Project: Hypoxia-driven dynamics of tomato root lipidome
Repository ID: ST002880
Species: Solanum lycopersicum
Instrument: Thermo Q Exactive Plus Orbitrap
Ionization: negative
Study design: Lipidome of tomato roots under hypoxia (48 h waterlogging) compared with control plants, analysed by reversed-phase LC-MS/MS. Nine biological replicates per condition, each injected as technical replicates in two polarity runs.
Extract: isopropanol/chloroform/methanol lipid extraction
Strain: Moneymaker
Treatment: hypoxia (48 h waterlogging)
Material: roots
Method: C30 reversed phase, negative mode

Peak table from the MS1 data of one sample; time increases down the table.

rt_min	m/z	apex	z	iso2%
0.32	201.8585	8.6e4	-	-
0.32	115.9152	8.1e4	-	-
0.34	197.8073	2.9e5	-	-
0.34	195.8102	2.4e5	-	-
0.34	205.8391	2.3e5	-	-
0.34	207.8362	1.9e5	-	-
0.34	199.8044	1.6e5	-	-
0.34	119.9230	1.4e5	-	-
0.34	293.8699	1.2e5	1	42
0.34	153.8675	7.4e4	-	-
0.34	234.8196	6.0e4	-	-
0.34	319.8171	5.9e4	-	-
0.34	209.8333	5.8e4	-	-
0.34	321.8143	5.8e4	-	-
0.36	116.9238	5.9e4	-	-
0.36	144.9774	5.4e4	-	-
0.36	134.9206	1.2e5	-	-
0.38	259.9007	9.0e4	-	-
0.38	247.8796	6.1e4	-	-
0.38	112.9977	5.9e4	-	-
0.39	144.8669	5.4e4	-	-
0.40	115.9604	7.4e4	-	-
0.42	144.9166	6.2e4	-	-
0.45	117.9178	3.7e5	-	-
0.45	115.9235	8.7e4	-	-
0.46	106.0396	9.4e4	-	-
0.46	144.9282	6.6e4	-	-
0.46	115.8799	6.0e4	-	-
0.48	160.9345	1.1e5	-	-
0.48	115.9593	7.6e4	-	-
0.53	113.0231	1.1e5	-	-
0.56	205.8392	4.9e5	-	-
0.56	199.8044	3.8e5	-	-
0.56	179.8915	2.2e5	-	-
0.56	215.8681	2.1e5	-	-
0.56	153.8676	1.5e5	-	-
0.56	255.8222	1.3e5	-	-
0.56	217.8651	1.2e5	-	-
0.56	201.8014	8.2e4	-	-
0.56	112.9978	6.8e4	-	-
0.56	188.1002	6.7e4	-	-
0.56	174.8283	6.4e4	-	-
0.56	169.8627	5.9e4	-	-
0.56	196.8539	5.6e4	-	-
0.56	273.8273	5.4e4	-	-
0.59	163.8964	4.6e5	1	31
0.59	207.8362	4.4e5	-	-
0.59	170.8324	2.6e5	-	-
0.59	168.8354	1.5e5	-	-
0.59	209.8333	1.4e5	-	-
0.59	172.8291	1.0e5	-	-
0.59	155.8646	1.0e5	-	-
0.59	257.8193	9.4e4	-	-
0.59	319.8172	9.1e4	-	-
0.59	127.0388	8.3e4	-	-
0.59	181.8886	8.1e4	-	-
0.59	165.8364	7.6e4	-	-
0.59	163.8394	7.6e4	-	-
0.59	321.8142	7.4e4	-	-
0.59	312.7692	7.0e4	-	-
0.59	157.8619	6.0e4	-	-
0.65	220.8771	5.7e4	-	-
0.66	116.9234	5.6e4	-	-
0.69	117.9178	3.6e5	-	-
0.69	115.8785	7.8e4	-	-
0.69	147.9259	6.4e4	-	-
0.71	130.9278	2.1e5	-	-
0.72	115.9602	8.8e4	-	-
0.72	158.9771	8.2e4	-	-
0.72	144.9795	6.2e4	-	-
0.75	146.9221	3.8e5	-	-
0.75	342.8551	2.7e5	-	-
0.76	106.9171	5.3e4	-	-
0.77	193.9307	7.7e4	-	-
0.77	144.9284	6.0e4	-	-
0.78	117.9350	4.2e5	-	-
0.78	341.8574	2.3e5	-	-
0.78	134.9206	1.4e5	-	-
0.78	196.9212	1.3e5	-	-
0.78	340.8598	8.5e4	-	-
0.78	230.9557	5.5e4	-	-
0.79	147.9201	2.5e5	-	-
0.79	148.9177	2.0e5	-	-
0.79	174.9255	1.3e5	-	-
0.79	148.9379	9.9e4	-	-
0.79	222.8778	8.4e4	-	-
0.79	343.8524	7.1e4	-	-
0.79	158.8922	6.3e4	-	-
0.79	102.9321	5.7e4	-	-
0.81	146.9222	3.6e5	-	-
0.81	102.9306	7.9e4	-	-
0.81	118.9351	5.3e4	-	-
0.82	133.9224	4.7e5	-	-
0.82	170.8324	1.5e5	-	-
0.84	136.8905	4.7e5	-	-
0.84	183.8972	2.4e5	-	-
0.84	135.8936	1.7e5	-	-
0.84	262.9117	1.0e5	-	-
0.84	129.8781	5.7e4	-	-
0.87	172.9405	5.4e5	-	-
